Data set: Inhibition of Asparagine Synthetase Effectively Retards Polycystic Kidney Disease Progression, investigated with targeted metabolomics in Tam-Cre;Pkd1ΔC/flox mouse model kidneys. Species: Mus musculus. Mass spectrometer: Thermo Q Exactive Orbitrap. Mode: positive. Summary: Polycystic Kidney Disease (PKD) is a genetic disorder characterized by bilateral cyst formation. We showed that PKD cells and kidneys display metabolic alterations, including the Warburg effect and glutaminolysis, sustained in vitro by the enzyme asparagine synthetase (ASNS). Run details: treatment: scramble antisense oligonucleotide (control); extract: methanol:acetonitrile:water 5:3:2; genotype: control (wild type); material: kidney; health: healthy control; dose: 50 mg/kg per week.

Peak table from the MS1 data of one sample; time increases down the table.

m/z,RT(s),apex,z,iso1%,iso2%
124.087,129,2.1e6,-,-,-
99.055,129,7.0e5,-,-,-
387.193,129,4.7e5,-,-,-
97.076,129,3.2e5,-,-,-
122.071,129,3.0e5,-,-,-
87.055,129,1.9e5,-,-,-
788.480,129,1.1e5,-,-,-
500.277,129,9.4e4,-,-,-
144.066,129,7.9e4,-,-,-
530.390,129,7.5e4,-,-,-
393.286,129,7.9e5,1,19,-
376.259,129,3.0e5,-,-,-
128.118,129,2.7e5,-,-,-
103.087,129,2.0e5,-,-,-
348.326,129,1.7e5,-,-,-
398.241,129,1.4e5,-,-,-
384.322,129,1.4e5,-,-,-
659.482,129,1.3e5,2,62,-
486.363,129,8.5e4,-,-,-
118.050,129,7.2e4,-,-,-
415.212,130,1.3e6,1,27,-
769.558,130,1.1e6,1,27,-
432.238,130,6.5e5,1,24,-
89.619,130,6.3e5,-,-,-
89.731,130,3.1e5,-,-,-
84.286,130,2.8e5,-,-,-
744.453,130,1.9e5,1,27,-
700.427,130,1.8e5,-,-,-
707.542,130,1.4e5,-,-,-
177.127,130,1.4e5,-,-,-
297.243,130,1.3e5,-,-,-
88.178,130,1.2e5,-,-,-
740.559,130,1.1e5,-,-,-
442.338,130,1.0e5,-,-,-
266.284,130,9.9e4,-,-,-
398.312,130,8.6e4,-,-,-
694.466,130,8.5e4,-,-,-
235.133,130,8.0e4,-,-,-
334.310,130,7.9e4,-,-,-
90.179,130,7.6e4,-,-,-
623.411,130,7.5e4,-,-,-
754.566,130,7.3e4,-,-,-
438.342,130,7.0e4,-,-,-
106.086,130,7.0e4,-,-,-
386.326,130,4.5e5,1,19,-
474.358,130,4.1e5,1,35,-
177.055,130,3.4e5,-,-,-
149.023,130,2.6e5,-,-,-
223.097,130,1.7e5,-,-,-
437.193,130,1.6e5,-,-,-
151.112,130,1.6e5,-,-,-
99.014,130,1.5e5,-,-,-
458.254,130,1.4e5,-,-,-
249.206,130,2.0e5,-,-,-
656.401,130,1.6e5,-,-,-
295.190,130,1.4e5,-,-,-
594.321,130,1.3e5,-,-,-
271.188,130,1.2e5,-,-,-
255.196,130,8.6e4,-,-,-
524.277,130,8.6e4,-,-,-
612.374,130,1.2e5,-,-,-
568.348,131,1.0e5,-,-,-
276.163,131,8.8e4,-,-,-
227.201,131,8.1e4,-,-,-
172.170,131,2.7e5,-,-,-
418.243,131,1.7e5,-,-,-
423.199,131,1.3e5,-,-,-
90.067,131,1.3e5,-,-,-
288.641,131,1.0e5,-,-,-
317.189,131,1.0e5,-,-,-
580.342,131,9.6e4,-,-,-
630.479,131,7.5e4,-,-,-
111.020,131,1.1e6,-,-,-
544.338,131,1.2e5,-,-,-
455.385,131,1.1e5,-,-,-
362.236,131,1.1e5,-,-,-
201.185,131,8.9e4,-,-,-
542.426,131,8.5e4,-,-,-
391.305,131,7.3e4,-,-,-
325.321,131,7.1e4,-,-,-
550.387,131,6.8e4,-,-,-
256.300,131,3.0e5,1,19,-
594.377,131,2.6e5,1,35,-
616.463,131,1.5e5,1,44,-
637.970,131,8.6e4,2,48,-
570.320,131,7.5e4,-,-,-
179.107,132,2.3e6,1,14,-
87.092,132,6.4e5,-,-,-
454.374,132,1.5e5,-,-,-
297.076,132,1.3e5,-,-,-
330.337,132,1.2e5,-,-,-
498.400,132,1.0e5,-,-,-
101.071,132,8.9e5,-,-,-
101.035,132,8.4e5,-,-,-
126.103,132,5.2e5,-,-,-
74.060,132,4.6e5,-,-,-
128.118,132,4.3e5,-,-,-
115.050,132,3.9e5,-,-,-
112.087,132,2.3e5,-,-,-
114.074,132,1.8e5,-,-,-
